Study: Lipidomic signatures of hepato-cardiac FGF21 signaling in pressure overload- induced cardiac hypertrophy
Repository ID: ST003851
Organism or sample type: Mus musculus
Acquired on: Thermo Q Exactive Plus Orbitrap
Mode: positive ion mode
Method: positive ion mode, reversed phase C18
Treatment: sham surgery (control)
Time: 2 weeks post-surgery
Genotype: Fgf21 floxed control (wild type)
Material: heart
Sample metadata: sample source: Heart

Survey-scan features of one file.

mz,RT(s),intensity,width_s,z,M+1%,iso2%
585.2707,114,1.2e5,4,-,-,-
660.4227,114,8.8e4,9,-,-,-
462.4411,114,7.5e4,7,-,-,-
385.3786,115,7.2e4,5,-,-,-
370.3677,116,6.0e5,6,1,24,-
211.1934,116,1.2e5,12,-,-,-
598.4893,116,1.2e5,4,-,-,-
818.6205,116,9.0e4,4,-,-,-
854.5549,116,7.8e4,23,1,61,-
452.3947,117,3.6e5,6,1,25,-
784.5786,117,9.1e4,3,-,-,-
480.4261,117,8.2e4,6,-,-,-
282.2789,118,5.6e5,4,1,19,-
774.5943,118,1.5e5,4,-,-,-
298.3466,118,1.4e5,6,-,-,-
422.3993,118,2.2e6,5,1,28,4
767.5576,118,3.7e5,4,1,48,-
384.2820,118,7.7e4,3,-,-,-
674.4397,119,1.7e5,7,1,35,-
740.5525,119,1.4e5,5,-,-,-
396.3836,119,1.4e5,9,-,-,-
554.4632,119,1.3e5,5,-,-,-
650.4397,119,1.1e5,7,1,40,-
306.1908,119,1.0e5,193,-,-,-
691.5301,120,8.8e5,4,1,41,-
415.2369,120,7.6e5,5,1,20,-
727.6013,120,7.0e5,4,1,40,-
210.1964,120,4.9e5,95,-,-,-
399.2592,120,4.8e5,5,1,23,13
713.5855,120,4.4e5,4,1,38,-
184.1808,120,4.0e5,177,-,-,-
353.2662,120,3.7e5,5,1,17,-
745.5145,120,3.3e5,4,1,36,-
313.2735,120,3.1e5,4,-,-,-
331.2844,120,2.8e5,4,-,-,-
730.5681,120,2.0e5,4,1,43,-
690.5334,120,2.0e5,4,-,-,-
408.3685,120,2.0e5,5,-,-,-
726.6046,120,1.5e5,4,-,-,-
229.2273,120,1.4e5,6,-,-,-
483.2245,120,1.4e5,5,-,-,-
714.6060,120,1.3e5,4,-,-,-
425.2224,120,1.1e5,5,-,-,-
686.5733,120,9.8e4,4,-,-,-
729.5368,120,9.6e4,4,-,-,-
686.4397,120,9.6e4,5,-,-,-
437.1936,120,9.4e4,4,-,-,-
726.4711,120,9.2e4,4,-,-,-
852.5392,120,8.1e4,7,1,52,-
696.5264,122,2.0e5,5,1,37,-
582.4583,122,1.5e5,5,-,-,-
508.3767,122,1.1e5,7,-,-,-
686.5422,123,2.7e5,4,1,38,-
444.3798,123,1.7e5,4,-,-,-
431.3846,124,4.6e5,5,1,23,-
228.1957,124,3.2e5,6,-,-,-
445.4002,124,1.6e5,4,-,-,-
430.3642,124,1.5e5,5,-,-,-
510.4370,124,1.1e5,5,-,-,-
364.3419,124,9.4e4,6,-,-,-
473.4316,124,7.7e4,3,-,-,-
584.3951,125,2.2e5,4,-,-,-
652.5001,125,2.2e5,5,1,34,-
538.4318,125,2.0e5,4,1,31,-
546.3713,126,3.4e5,4,1,33,-
642.5157,126,3.1e5,4,1,33,-
560.3870,126,2.4e5,4,1,40,-
459.2657,126,1.3e5,4,-,-,-
504.3246,126,7.4e4,3,-,-,-
850.5426,127,9.5e4,6,2,93,-
488.4100,127,9.4e4,6,-,-,-
604.1296,127,8.2e4,7,-,-,-
608.4730,128,2.0e5,5,1,37,-
510.3916,129,3.7e5,7,1,28,-
598.4885,129,3.6e5,4,1,31,-
494.4044,129,2.3e5,4,-,-,-
698.3399,129,2.1e5,5,1,36,-
740.3869,129,1.6e5,5,1,48,-
560.3687,129,1.4e5,6,1,32,-
522.4360,129,1.1e5,4,-,-,-
754.4030,129,1.0e5,4,-,-,-
670.3088,129,9.4e4,4,-,-,-
712.3553,129,8.1e4,4,-,-,-
653.2824,129,7.5e4,4,-,-,-
186.0580,130,6.9e5,207,-,-,-
195.1228,130,1.9e5,17,-,-,-
466.3287,131,1.1e6,6,1,25,4
488.3107,131,1.2e5,5,1,33,-
724.4097,131,8.0e4,4,-,-,-
688.4546,131,7.6e4,7,-,-,-
442.3880,132,5.7e5,8,1,23,-
738.4703,132,1.2e5,6,1,41,-
564.4471,132,1.7e5,5,1,27,-
554.4630,133,3.9e5,5,1,30,-
450.3784,133,2.1e5,5,1,27,-
478.4103,133,1.6e5,4,-,-,-
384.3834,133,9.7e4,5,-,-,-
433.2853,135,6.0e5,4,1,28,-
431.3848,135,3.7e5,5,1,25,-
228.1958,135,3.3e5,5,1,14,-
445.4002,135,1.5e5,4,-,-,-
244.1907,135,1.3e5,5,-,-,-
430.3643,135,1.1e5,4,-,-,-
444.3794,135,7.9e4,4,-,-,-
520.4217,136,1.1e5,4,-,-,-
510.4372,136,3.4e5,4,1,27,-
468.3453,136,9.9e4,5,-,-,-
434.3844,137,1.0e5,4,-,-,-
406.3530,137,8.9e4,4,-,-,-
517.3679,138,7.5e4,3,1,52,-
430.3895,138,1.4e5,6,1,24,-
678.4701,139,7.2e4,9,1,36,-
476.3951,140,9.4e4,4,-,-,-
466.4108,141,2.5e5,4,1,27,-
623.5730,141,1.7e5,4,1,42,-
211.1936,141,1.6e5,51,-,-,-
484.4364,143,1.4e5,4,-,-,-
695.5577,143,1.1e5,5,1,43,-
432.3686,144,9.0e4,6,-,-,-
422.3841,145,1.5e5,6,-,-,-
452.3867,145,8.2e4,4,-,-,-
930.4272,148,1.7e5,5,1,62,-
885.3684,148,1.3e5,5,1,58,-
902.3954,148,1.0e5,5,1,55,-
503.8585,148,9.2e4,4,2,57,-
972.4737,148,8.7e4,5,1,56,-
328.3211,149,6.7e5,4,1,22,-
544.3923,149,1.5e5,4,1,33,-
558.4080,149,8.3e4,4,-,-,-
525.8719,150,1.7e5,5,2,71,-
195.1228,151,1.5e5,11,-,-,-
378.3577,151,8.0e4,6,-,-,-
340.3935,152,1.3e5,5,-,-,-
695.5575,153,8.4e4,4,1,43,-
415.3419,155,1.4e5,5,-,-,-
492.4260,155,1.1e5,5,-,-,-
450.3791,155,1.0e5,5,-,-,-
455.3345,155,3.3e5,5,1,24,-
478.4105,155,3.0e5,5,1,25,-
284.2945,155,1.9e5,5,-,-,-
310.3102,155,8.3e4,5,-,-,-
574.3849,156,2.4e5,6,1,31,-
512.3952,156,9.0e4,5,-,-,-
466.3681,158,7.5e5,4,1,34,-
454.4257,158,1.5e5,5,-,-,-
456.4048,159,1.2e6,9,1,31,4
578.4184,159,2.1e5,7,1,33,-
525.8719,160,8.7e4,6,2,73,-
628.1955,162,4.4e5,5,1,53,29
482.4206,162,4.3e5,9,1,29,-
458.4721,162,3.6e5,5,1,36,-
656.2266,162,1.5e5,5,1,48,32
225.2090,163,2.0e5,50,-,-,-
239.2248,164,8.8e4,51,-,-,-
598.4110,165,2.2e5,4,1,38,-
468.4416,166,2.1e5,5,1,30,-
778.5025,166,8.7e4,7,1,41,-
458.4207,173,9.4e4,6,-,-,-
618.4296,173,7.2e4,3,-,-,-
450.4309,174,9.3e5,5,1,30,4
468.4415,174,1.7e5,5,1,24,-
511.2560,174,1.4e5,8,-,-,-
194.1175,175,4.8e5,280,-,-,-
836.5448,175,9.0e4,13,1,56,-
754.5025,175,8.7e4,5,-,-,-
770.6684,175,7.6e4,6,-,-,-
788.5443,175,7.2e4,7,-,-,-
359.3155,177,1.0e6,5,1,22,-
769.6483,177,8.9e5,6,1,44,11
557.4439,177,8.6e5,4,-,-,-
341.3048,177,7.9e5,5,1,24,-
443.2682,177,7.8e5,7,1,24,-
746.5963,177,7.4e5,5,-,-,-
801.5770,177,6.9e5,5,1,45,12
742.6369,177,3.7e5,4,1,44,-
376.3421,177,3.6e5,5,1,22,-
770.5361,177,3.6e5,5,1,45,-
427.2907,177,3.1e5,7,1,29,12
185.9835,177,3.1e5,13,-,-,-
175.9546,177,3.0e5,4,-,-,-
838.5604,177,2.9e5,6,1,53,-
763.5661,177,2.6e5,4,1,38,-
437.1936,177,2.6e5,6,1,23,-
174.9567,177,2.0e5,4,-,-,-
818.5671,177,2.0e5,4,-,-,-
768.6515,177,2.0e5,6,-,-,-
229.2274,177,1.7e5,8,-,-,-
741.5828,177,1.6e5,4,1,42,-
184.9856,177,1.6e5,8,-,-,-
791.5475,177,1.5e5,4,-,-,-
460.2583,177,1.3e5,4,-,-,-
785.5997,177,1.3e5,5,1,69,-
202.9735,177,1.2e5,4,-,-,-
453.2538,177,1.2e5,8,-,-,-
463.3375,177,1.2e5,6,-,-,-
290.1596,177,9.2e4,8,-,-,-
382.3313,177,9.0e4,7,-,-,-
201.9757,177,7.9e4,4,-,-,-
783.6640,178,7.7e5,8,1,44,11
782.6673,178,1.7e5,6,-,-,-
846.5658,178,1.2e5,14,1,53,-
473.2649,180,1.9e5,31,-,-,-
571.4298,180,8.0e4,3,-,-,-
844.5492,181,9.6e4,9,-,-,-
478.3891,182,1.8e6,4,1,31,-
450.3577,182,1.4e6,4,1,29,-
492.4047,182,1.4e6,4,1,32,-
413.2662,182,6.3e5,5,1,27,-
464.3736,182,4.2e5,4,1,31,-
195.1227,182,1.5e5,8,-,-,-
549.4164,182,9.1e4,4,-,-,-
167.0340,182,8.2e4,3,-,-,-
435.3218,182,8.0e4,4,-,-,-
527.4035,185,8.1e4,3,-,-,-
394.3679,185,3.2e5,4,1,25,-
539.4424,185,1.2e5,4,-,-,-
371.3153,187,4.1e5,5,1,23,-
416.3733,187,2.6e5,5,1,26,-
430.3890,187,1.7e5,6,-,-,-
566.4180,187,9.9e4,6,-,-,-
538.4232,188,1.1e5,9,-,-,-
470.4194,189,1.9e5,9,1,38,-
489.8702,189,9.0e4,3,2,79,-
483.4147,189,8.6e4,3,-,-,-
494.3600,190,2.0e5,5,1,26,-
360.2379,190,1.3e5,206,-,-,-
195.1226,191,1.5e5,6,-,-,-
667.4602,191,1.4e5,5,2,94,-
800.6456,192,1.3e5,3,-,-,-
680.3840,194,1.8e6,4,1,39,-
621.3110,194,1.8e6,4,1,35,-
638.3376,194,1.4e6,4,1,34,-
679.3640,194,1.0e6,4,1,34,-
694.3999,194,5.2e5,4,1,40,-
665.3484,194,4.9e5,4,-,-,-
643.2925,194,2.2e5,4,-,-,-
736.4102,194,2.1e5,4,-,-,-
858.5282,194,1.1e5,5,-,-,-
385.2733,194,8.5e4,5,-,-,-
211.1934,195,2.2e5,101,-,-,-
693.5778,195,1.4e5,4,-,-,-
496.3763,195,7.9e4,5,-,-,-
822.5652,196,2.4e5,5,1,48,-
486.5035,197,4.5e5,6,1,36,-
820.5493,197,2.9e5,6,1,52,-
458.4205,197,5.8e5,3,1,28,-
756.6199,198,2.2e5,4,-,-,-
844.6722,198,8.4e4,4,-,-,-
490.4254,199,2.8e5,6,1,33,-
560.4233,199,2.1e5,4,-,-,-
526.4108,199,1.1e5,4,-,-,-
834.5287,199,7.2e4,5,-,-,-
662.4100,200,1.6e5,3,-,-,-
411.3441,200,1.1e5,3,-,-,-
676.4259,200,9.5e4,3,-,-,-
651.6034,200,8.9e4,4,-,-,-
667.4606,200,7.8e4,4,2,81,-
468.3894,201,1.0e5,123,-,-,-
881.5893,201,7.6e4,4,-,-,-
759.5650,202,1.1e6,5,1,44,28
450.3939,202,8.4e4,4,-,-,-
213.1905,205,7.7e4,100,-,-,-
512.4678,205,7.5e4,4,-,-,-
576.4187,205,1.3e5,4,-,-,-
239.2246,205,1.1e5,103,-,-,-
800.6464,205,1.0e5,4,1,44,-
227.2060,205,8.4e4,102,-,-,-
712.5940,206,3.5e5,4,1,39,-
546.4082,206,3.1e5,4,1,33,-
225.2090,206,2.5e5,102,-,-,-
560.4236,206,1.7e5,4,1,34,-
459.3027,206,9.2e4,4,-,-,-
584.4528,207,1.7e5,4,-,-,-
504.3607,207,1.3e5,3,-,-,-
368.4248,208,1.2e6,7,1,27,4
822.5650,208,6.2e5,10,1,52,13
458.4205,208,2.7e5,5,1,26,-
820.5493,209,5.7e5,6,1,52,-
838.5598,209,3.2e5,15,1,50,14
890.6934,209,7.4e4,7,-,-,-
749.5465,210,8.5e4,5,-,-,-
851.6221,210,7.6e4,8,1,53,-
385.2734,211,2.0e6,5,1,28,-
884.5438,211,1.5e6,5,1,56,16
889.4991,211,6.3e5,5,1,51,13
912.5751,211,3.5e5,5,1,59,-
867.5174,211,2.9e5,5,1,53,-
911.4810,211,2.1e5,5,1,50,-
926.5908,211,1.9e5,5,-,-,-
968.6375,211,1.8e5,5,-,-,-
866.5913,211,9.2e4,9,1,59,-
702.2138,212,4.6e5,5,1,53,-
849.5067,212,9.6e4,4,-,-,-
497.4675,213,1.6e6,4,1,32,-
410.3626,213,1.2e6,4,1,26,-
580.4340,213,1.0e6,6,1,31,6
511.4833,213,8.0e5,4,1,31,-
455.4205,213,6.8e5,4,1,27,-
606.4494,213,3.2e5,7,1,36,-
469.4363,213,3.0e5,4,-,-,-
774.5647,213,1.8e5,7,1,51,-
195.1227,213,1.7e5,15,-,-,-
154.1225,213,1.5e5,4,-,-,-
483.4519,213,1.5e5,4,-,-,-
756.6193,213,1.3e5,5,-,-,-
759.5645,213,1.0e5,4,-,-,-
668.5675,214,5.0e5,4,-,-,-
484.4361,215,3.8e5,8,1,32,-
337.2731,215,9.0e4,11,-,-,-
510.4520,216,1.6e5,9,1,35,-
195.1228,216,1.5e5,29,-,-,-
772.5490,216,1.2e5,8,1,39,-
705.5781,216,1.1e5,4,-,-,-
806.5339,216,8.1e4,10,1,54,-
790.5593,217,9.1e4,10,1,50,-
762.5074,218,1.0e5,5,1,52,-
778.5024,219,1.3e5,5,1,46,-
798.5655,219,1.2e5,8,1,44,-
796.5490,219,1.1e5,6,1,50,-
478.4258,219,1.4e5,5,-,-,-
860.5441,222,1.8e5,5,1,54,-
361.2734,222,1.3e5,4,-,-,-
865.4999,222,8.2e4,4,1,51,-
338.3413,223,2.3e6,4,1,24,3
712.5940,223,1.9e5,4,1,41,-
788.5233,223,9.2e4,12,1,59,-
410.3180,223,2.0e5,5,1,26,-
804.5184,223,1.0e5,7,1,45,-
624.5418,224,6.9e5,3,1,35,-
886.5602,226,2.4e5,5,1,60,-
387.2892,226,1.8e5,5,1,27,-
891.5156,226,1.2e5,5,1,57,-
806.5700,227,1.4e5,71,-,-,-
784.5284,228,1.1e5,7,1,56,-
176.1392,228,8.2e4,99,-,-,-
434.2747,229,7.4e4,232,-,-,-
836.5443,230,1.4e6,5,1,49,-
337.2732,230,1.2e6,5,1,25,-
385.2736,230,1.0e6,5,1,27,-
841.4996,230,6.2e5,6,1,50,13
864.5756,230,3.9e5,5,1,54,-
819.5179,230,3.1e5,5,1,49,-
878.5912,230,2.3e5,5,1,54,-
863.4814,230,2.2e5,5,1,46,-
920.6380,230,1.8e5,5,1,54,-
801.5072,230,1.4e5,5,1,46,-
906.6225,230,1.3e5,5,1,56,-
376.2690,230,7.7e4,205,-,-,-
673.5285,230,7.9e4,6,-,-,-
521.4318,232,1.6e5,4,-,-,-
511.4839,232,1.2e5,5,-,-,-
424.3785,232,9.1e4,4,-,-,-
826.5390,233,1.2e6,6,1,53,15
665.5105,233,1.3e5,6,1,43,-
593.4895,233,8.2e4,4,-,-,-
808.5495,233,8.1e4,5,-,-,-
848.5208,233,7.9e4,7,1,52,-
668.5678,234,2.0e5,4,1,35,-
580.5155,237,7.8e5,4,1,34,6
582.8878,237,7.3e4,4,2,69,-
762.5074,241,8.4e4,7,1,48,-
812.5442,241,9.6e4,6,1,47,48
361.2733,241,9.4e4,6,-,-,-
962.7406,242,1.0e6,5,1,62,20
321.5847,242,3.8e5,6,3,69,-
594.4496,243,1.9e5,6,1,30,-
838.5598,243,1.8e5,11,-,-,-
640.4548,243,9.2e4,5,-,-,-
618.4736,243,8.6e4,4,-,-,-
385.2734,244,1.1e5,6,-,-,-
886.5599,244,8.6e4,5,1,49,-
784.4915,245,3.6e5,6,1,49,14
344.2944,245,9.5e4,3,-,-,-
387.2890,246,1.2e5,7,1,28,-
839.5632,246,9.5e4,10,-,-,-
856.5128,246,9.4e4,9,1,56,-
336.2596,247,8.0e5,5,3,60,-
848.5804,247,9.7e4,8,1,50,-
612.1637,247,8.7e4,7,1,44,-
624.5411,248,1.7e5,5,1,34,-
801.5527,248,1.3e5,5,-,-,-
502.3160,248,1.1e5,200,-,-,-
829.5843,248,7.6e4,4,-,-,-
470.4721,249,7.9e4,5,-,-,-
788.5442,250,4.7e5,6,1,42,-
771.5178,250,1.6e5,5,1,40,-
816.5755,250,1.4e5,5,1,49,-
830.5896,250,9.1e4,7,1,50,-
337.2731,251,1.1e6,7,1,24,-
882.5285,251,3.8e5,10,1,57,16
793.4997,251,3.2e5,6,1,45,-
815.4815,251,1.2e5,6,1,52,-
904.5106,251,7.6e4,10,-,-,-
766.4813,252,8.9e4,6,1,45,-
536.4890,252,7.1e5,5,1,30,-
648.5415,253,8.7e4,8,1,38,-
776.5811,254,8.5e4,7,1,51,-
802.5388,255,1.6e6,7,1,51,12
195.1227,255,1.4e5,14,-,-,-
824.5209,255,1.2e5,7,1,51,-
